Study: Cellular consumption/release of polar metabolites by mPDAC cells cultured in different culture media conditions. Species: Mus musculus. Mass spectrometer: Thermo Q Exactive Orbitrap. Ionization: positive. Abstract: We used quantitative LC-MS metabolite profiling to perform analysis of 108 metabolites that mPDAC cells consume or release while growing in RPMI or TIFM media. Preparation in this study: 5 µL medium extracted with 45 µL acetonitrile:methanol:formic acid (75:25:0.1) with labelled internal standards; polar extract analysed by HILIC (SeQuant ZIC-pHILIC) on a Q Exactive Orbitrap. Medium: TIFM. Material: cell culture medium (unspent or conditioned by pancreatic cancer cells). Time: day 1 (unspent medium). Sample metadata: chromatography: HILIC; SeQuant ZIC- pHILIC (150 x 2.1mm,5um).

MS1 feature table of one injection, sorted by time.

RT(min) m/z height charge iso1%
10.79 285.169 5.3e5 - -
10.79 104.084 4.8e5 - -
10.79 553.809 2.8e5 - -
10.79 213.090 2.5e5 - -
10.79 162.562 1.8e5 - -
10.79 99.431 1.7e5 - -
10.79 94.786 1.5e5 - -
10.81 104.121 1.0e6 - -
10.81 234.026 9.0e5 - -
10.81 104.080 7.5e5 - -
10.81 104.090 5.0e5 - -
10.81 115.070 3.9e5 - -
10.81 104.063 3.2e5 - -
10.81 98.851 2.1e5 - -
10.81 586.860 2.0e5 - -
10.81 312.003 1.8e5 - -
10.81 160.569 1.6e5 - -
10.81 260.062 1.6e5 - -
10.81 85.222 1.4e5 - -
10.81 312.402 1.3e5 - -
10.81 82.647 1.1e5 - -
10.83 255.147 9.5e5 - -
10.83 335.017 3.0e5 - -
10.83 216.015 2.7e5 - -
10.83 271.362 2.7e5 - -
10.83 608.090 2.4e5 - -
10.83 250.890 2.0e5 - -
10.83 188.446 1.9e5 - -
10.83 541.368 1.4e5 - -
10.83 121.900 1.4e5 - -
10.83 85.240 9.8e4 - -
10.85 286.153 7.5e5 - -
10.85 325.044 5.9e5 - -
10.85 423.999 5.0e5 - -
10.85 148.114 4.0e5 - -
10.85 445.062 3.0e5 - -
10.85 313.200 2.8e5 - -
10.85 347.026 2.4e5 - -
10.85 294.446 2.2e5 - -
10.85 350.412 1.8e5 - -
10.85 642.174 1.7e5 - -
10.85 224.265 1.7e5 - -
10.85 469.808 1.5e5 - -
10.85 85.230 1.5e5 - -
10.87 112.157 4.8e5 - -
10.87 637.990 3.6e5 - -
10.87 625.116 3.1e5 - -
10.87 159.554 2.6e5 - -
10.87 298.053 2.5e5 - -
10.87 662.500 2.2e5 - -
10.87 136.106 1.8e5 - -
10.87 313.177 1.8e5 - -
10.87 245.197 1.6e5 - -
10.87 165.626 1.5e5 - -
10.87 176.109 1.3e5 - -
10.87 73.611 1.2e5 - -
10.87 74.852 1.2e5 - -
10.87 227.563 1.2e5 - -
10.87 74.253 9.6e4 - -
10.89 159.495 4.4e5 - -
10.89 159.436 2.1e5 - -
10.89 176.108 1.5e5 - -
10.89 667.282 1.4e5 - -
10.89 146.713 1.4e5 - -
10.89 90.043 1.3e5 - -
10.89 80.150 9.8e4 - -
10.91 342.070 3.0e5 - -
10.91 668.295 2.2e5 - -
10.91 662.517 2.1e5 - -
10.91 209.178 1.7e5 - -
10.91 260.857 1.3e5 - -
10.91 256.784 1.2e5 - -
10.91 193.570 1.1e5 - -
10.95 128.954 2.4e5 - -
10.95 90.092 2.2e5 - -
10.97 104.136 3.6e5 - -
10.97 341.045 1.4e5 - -
10.97 115.618 1.3e5 - -
10.97 163.108 1.2e5 - -
10.97 230.141 1.2e5 - -
10.99 105.043 9.2e5 - -
10.99 157.081 4.8e5 - -
10.99 95.061 2.1e5 - -
10.99 176.067 1.8e5 - -
10.99 865.299 1.5e5 - -
10.99 89.217 9.5e4 - -
11.01 377.147 2.5e5 - -
11.01 198.085 1.7e5 - -
11.01 469.815 1.1e5 - -
11.01 161.094 1.0e5 - -
11.01 294.450 9.7e4 - -
11.03 310.152 5.5e5 - -
11.03 263.014 5.1e5 - -
11.03 261.122 4.1e5 - -
11.03 240.128 3.6e5 - -
11.03 283.123 2.7e5 - -
11.03 267.119 2.5e5 - -
11.03 165.114 2.1e5 - -
11.03 130.108 1.6e5 - -
11.03 271.182 1.5e5 - -
11.03 136.043 1.4e5 - -
11.03 332.135 1.3e5 - -
11.03 271.381 9.3e4 - -
11.03 506.440 8.4e4 - -
11.05 271.028 3.4e5 3 31
11.05 137.046 1.9e5 - -
11.05 318.199 1.7e5 - -
11.05 158.081 1.1e5 - -
11.05 586.859 1.0e5 - -
11.05 117.066 9.8e4 - -
11.05 129.076 9.4e4 - -
11.05 93.018 9.0e4 - -
11.05 324.219 8.8e4 - -
11.05 213.095 8.5e4 - -
11.05 162.562 8.5e4 - -
11.05 157.074 7.9e4 - -
11.07 100.112 9.9e5 - -
11.07 99.056 3.7e5 - -
11.07 185.991 2.4e5 - -
11.07 302.148 1.3e5 - -
11.07 416.011 8.1e4 - -
11.07 103.087 7.6e4 - -
11.09 240.168 2.6e5 - -
11.09 243.028 2.1e5 - -
11.09 315.159 1.4e5 - -
11.09 299.196 1.1e5 - -
11.09 164.092 1.1e5 - -
11.09 271.190 7.8e4 - -
11.09 107.608 6.1e4 - -
11.09 85.051 5.7e4 - -
11.11 288.177 7.7e5 - -
11.11 139.098 6.1e5 - -
11.11 163.098 2.7e5 - -
11.11 205.035 2.3e5 - -
11.11 271.134 2.1e5 - -
11.11 349.055 1.9e5 - -
11.11 327.010 1.7e5 - -
11.11 251.042 1.7e5 - -
11.11 394.028 1.6e5 - -
11.11 132.066 1.3e5 - -
11.11 335.018 1.2e5 - -
11.11 151.090 9.4e4 - -
11.11 349.213 7.7e4 - -
11.11 159.499 7.1e4 - -
11.11 104.086 6.0e4 - -
11.11 156.102 4.7e4 - -
11.13 305.028 3.7e5 - -
11.13 243.120 3.4e5 - -
11.13 231.027 2.9e5 - -
11.13 424.066 2.6e5 - -
11.13 253.009 2.5e5 - -
11.13 140.082 1.6e5 - -
11.13 180.088 1.3e5 - -
11.13 308.092 1.3e5 - -
11.13 513.066 1.2e5 - -
11.13 343.013 1.1e5 - -
11.13 186.078 1.0e5 - -
11.13 318.125 8.4e4 - -
11.13 364.995 8.4e4 - -
11.13 238.060 7.8e4 - -
11.13 271.364 7.4e4 - -
11.13 158.101 7.4e4 - -
11.13 200.129 7.3e4 - -
11.13 268.105 6.0e4 - -
11.15 262.051 8.9e5 - -
11.15 283.046 8.4e5 - -
11.15 220.004 5.3e5 - -
11.15 164.009 5.1e5 - -
11.15 257.151 1.6e5 - -
11.15 201.088 9.1e4 - -
11.15 283.968 8.9e4 - -
11.15 321.151 8.5e4 - -
11.15 239.149 7.2e4 - -
11.15 216.124 5.4e4 - -
11.15 753.797 5.3e4 - -
11.16 306.132 2.1e5 - -
11.16 353.115 1.9e5 - -
11.16 235.093 1.9e5 - -
11.16 212.106 1.4e5 - -
11.16 500.983 7.8e4 - -
11.16 139.051 7.1e4 - -
11.16 102.128 6.8e4 - -
11.16 512.417 4.7e4 - -
11.16 320.608 4.6e4 - -
11.16 143.024 4.6e4 - -
11.18 372.046 2.4e5 - -
11.18 310.311 1.1e5 - -
11.18 174.088 6.7e4 - -
11.18 422.979 6.6e4 - -
11.18 230.043 6.3e4 - -
11.18 318.301 6.0e4 - -
11.18 680.480 4.9e4 - -
11.18 294.207 4.8e4 - -
11.18 212.165 4.6e4 - -
11.18 245.150 4.4e4 - -
11.18 218.212 3.8e4 - -
11.20 299.971 1.0e5 - -
11.20 212.085 9.4e4 - -
11.20 499.897 8.6e4 - -
11.20 401.919 8.6e4 - -
11.20 100.076 5.9e4 - -
11.20 288.121 5.9e4 - -
11.20 163.116 5.7e4 - -
11.20 293.099 5.4e4 - -
11.20 359.963 5.3e4 - -
11.22 248.054 3.9e5 - -
11.22 379.937 1.4e5 - -
11.22 200.165 1.2e5 - -
11.22 261.986 8.0e4 - -
11.22 254.043 6.2e4 - -
11.22 208.128 5.7e4 - -
11.22 479.922 4.8e4 - -
11.22 176.962 4.7e4 - -
11.24 213.016 1.4e5 - -
11.24 203.007 5.6e4 - -
11.24 292.015 4.1e4 - -
11.27 324.060 4.2e5 - -
11.27 459.904 1.8e5 - -
11.27 481.886 6.9e4 - -
11.27 647.459 4.5e4 - -
11.27 268.015 4.5e4 - -
11.27 416.216 3.9e4 - -
11.29 416.862 1.9e5 - -
11.29 433.888 1.9e5 - -
11.29 336.895 1.7e5 - -
11.29 132.083 8.8e4 - -
11.29 414.885 7.4e4 - -
11.29 457.940 3.7e4 - -
11.31 531.866 9.2e4 - -
11.31 629.842 7.9e4 - -
11.31 132.072 7.5e4 - -
11.31 424.035 6.4e4 - -
11.31 226.108 4.5e4 - -
11.31 246.171 4.2e4 - -
11.31 671.798 4.1e4 - -
11.31 414.898 4.0e4 - -
11.33 353.922 1.6e5 - -
11.33 402.057 5.6e4 - -
11.33 357.935 4.1e4 - -
11.33 325.063 4.0e4 - -
11.33 82.048 3.9e4 - -
11.33 149.060 3.9e4 - -
11.33 634.797 3.9e4 - -
11.33 400.902 3.8e4 - -
11.35 438.843 1.9e5 - -
11.35 132.082 7.6e4 - -
11.35 132.073 7.0e4 - -
11.35 536.821 5.5e4 - -
11.35 573.821 5.4e4 - -
11.35 335.041 4.1e4 - -
11.37 358.877 1.5e5 - -
11.37 252.081 1.3e5 - -
11.37 460.826 5.6e4 - -
11.37 676.752 4.9e4 - -
11.39 229.096 5.5e4 - -
11.41 436.880 5.2e4 - -
11.41 278.911 5.1e4 - -
11.43 278.064 3.1e5 1 9
11.43 380.859 9.9e4 - -
11.43 218.126 6.1e4 - -
11.45 478.837 9.6e4 - -
11.45 225.017 4.5e4 - -
11.45 192.160 3.9e4 - -
11.47 167.082 3.8e4 - -
11.49 243.027 3.7e5 - -
11.49 338.903 8.3e4 - -
11.49 94.053 4.1e4 - -
11.49 458.862 4.0e4 - -
11.50 174.113 4.5e5 2 19
11.50 261.038 4.4e5 1 7
11.50 283.020 3.2e5 - -
11.50 198.098 1.8e5 - -
11.50 313.030 5.8e4 - -
11.50 673.299 4.7e4 2 81
11.50 200.104 4.7e4 - -
11.50 309.016 3.7e4 - -
11.52 219.006 9.2e4 - -
11.52 273.038 6.1e4 - -
11.52 239.150 5.8e4 - -
11.52 159.495 5.2e4 - -
11.52 402.979 4.6e4 - -
11.52 226.029 4.0e4 - -
11.52 276.075 3.7e4 - -
11.54 308.075 5.8e4 - -
11.54 212.082 4.9e4 - -
11.54 315.098 3.8e4 - -
11.56 262.051 1.3e5 - -
11.56 185.069 9.4e4 - -
11.56 228.233 4.4e4 - -
11.59 244.080 5.1e5 1 9
11.59 272.127 2.7e5 - -
11.59 386.994 5.5e4 - -
11.59 222.118 5.2e4 - -
11.59 300.193 4.4e4 - -
11.61 203.053 4.7e5 1 8
11.61 240.926 1.4e5 - -
11.61 865.324 4.2e4 - -
11.63 132.066 6.6e4 - -
11.63 255.131 4.1e4 - -
11.63 251.176 3.7e4 - -
11.65 142.949 2.3e5 - -
11.65 183.975 1.1e5 - -
11.65 257.108 9.2e4 - -
11.67 134.118 6.4e5 1 7
11.67 140.156 2.8e5 - -
11.67 484.833 3.8e4 - -
11.69 349.213 5.9e4 - -
11.69 167.082 4.4e4 - -
11.69 564.799 4.0e4 - -
11.71 484.118 1.1e5 - -
11.71 599.140 6.5e4 - -
11.71 261.953 3.9e4 - -
11.73 300.892 7.3e4 - -
11.73 340.885 4.9e4 - -
11.73 360.885 4.5e4 - -
11.73 382.866 3.8e4 - -
11.75 105.043 6.0e5 - -
11.77 262.908 1.3e5 - -
11.77 584.090 1.1e5 - -
11.77 183.172 8.4e4 - -
11.77 341.919 3.7e4 - -
11.79 318.125 7.0e4 - -
11.79 281.170 4.2e4 - -
11.79 114.055 3.7e4 - -
11.81 301.164 3.3e5 - -
11.81 291.131 1.8e5 - -
11.81 380.895 5.2e4 - -
11.81 404.866 4.4e4 - -
11.81 398.070 4.2e4 - -
11.81 132.082 4.1e4 - -
11.81 182.082 3.8e4 - -
11.83 331.155 8.4e4 - -
11.83 156.139 4.7e4 - -
11.85 353.137 4.6e4 - -
11.85 333.087 4.1e4 - -
11.87 386.048 3.8e4 - -
11.89 364.066 2.1e5 - -
11.89 114.062 5.5e4 - -
11.89 186.149 4.8e4 - -
11.91 402.979 1.1e5 - -
11.91 152.057 5.6e4 - -
11.91 337.173 5.2e4 - -
11.93 608.239 1.2e5 - -
11.93 315.159 1.0e5 - -
11.93 471.061 8.9e4 - -
11.93 132.066 7.7e4 - -
11.93 709.108 6.9e4 - -
11.93 266.043 5.1e4 - -
11.93 569.037 4.1e4 - -
11.93 212.067 3.9e4 - -
11.95 449.078 5.9e5 1 17
11.95 225.017 3.9e5 - -
11.95 243.027 2.8e5 - -
11.95 177.051 1.6e5 - -
11.95 687.125 1.1e5 - -
11.95 434.240 6.8e4 - -
11.95 114.071 6.1e4 - -
11.95 213.095 5.9e4 - -
11.95 565.032 4.8e4 - -
11.95 110.072 4.3e4 - -
11.95 302.065 3.8e4 - -
11.97 283.020 9.3e5 1 7
11.97 261.038 5.3e5 1 7
11.97 199.033 1.5e5 - -
11.97 127.039 1.4e5 - -
11.97 207.006 1.3e5 - -
11.97 388.159 1.2e5 - -
11.97 360.997 1.1e5 - -
11.97 203.151 1.1e5 - -
11.97 521.068 1.1e5 - -
11.97 298.053 1.0e5 - -
11.97 284.054 6.8e4 - -
11.97 339.015 4.4e4 - -
11.97 638.184 4.2e4 - -
11.99 211.178 3.9e5 - -
11.99 308.092 1.9e5 - -
11.99 543.051 9.8e4 - -
11.99 140.011 3.9e4 - -
11.99 339.056 3.9e4 - -
11.99 330.203 3.8e4 - -
12.01 305.002 1.3e5 - -
12.01 370.075 5.9e4 - -
12.01 187.001 5.9e4 - -
12.01 204.028 4.3e4 - -
12.01 256.177 4.2e4 - -
12.01 335.042 3.9e4 - -
12.01 201.113 3.7e4 - -
12.05 277.104 7.1e5 1 12
12.05 216.688 2.5e5 - -
12.05 287.137 1.9e5 - -
12.05 216.186 4.2e4 - -
12.07 251.097 7.3e4 - -
12.07 424.961 3.8e4 - -
12.09 300.180 2.1e5 - -
12.09 115.064 8.7e4 - -
12.09 104.068 6.8e4 - -
12.09 114.062 5.1e4 - -
12.09 159.497 5.1e4 - -
12.09 157.074 4.4e4 - -
12.11 162.097 9.3e5 - -
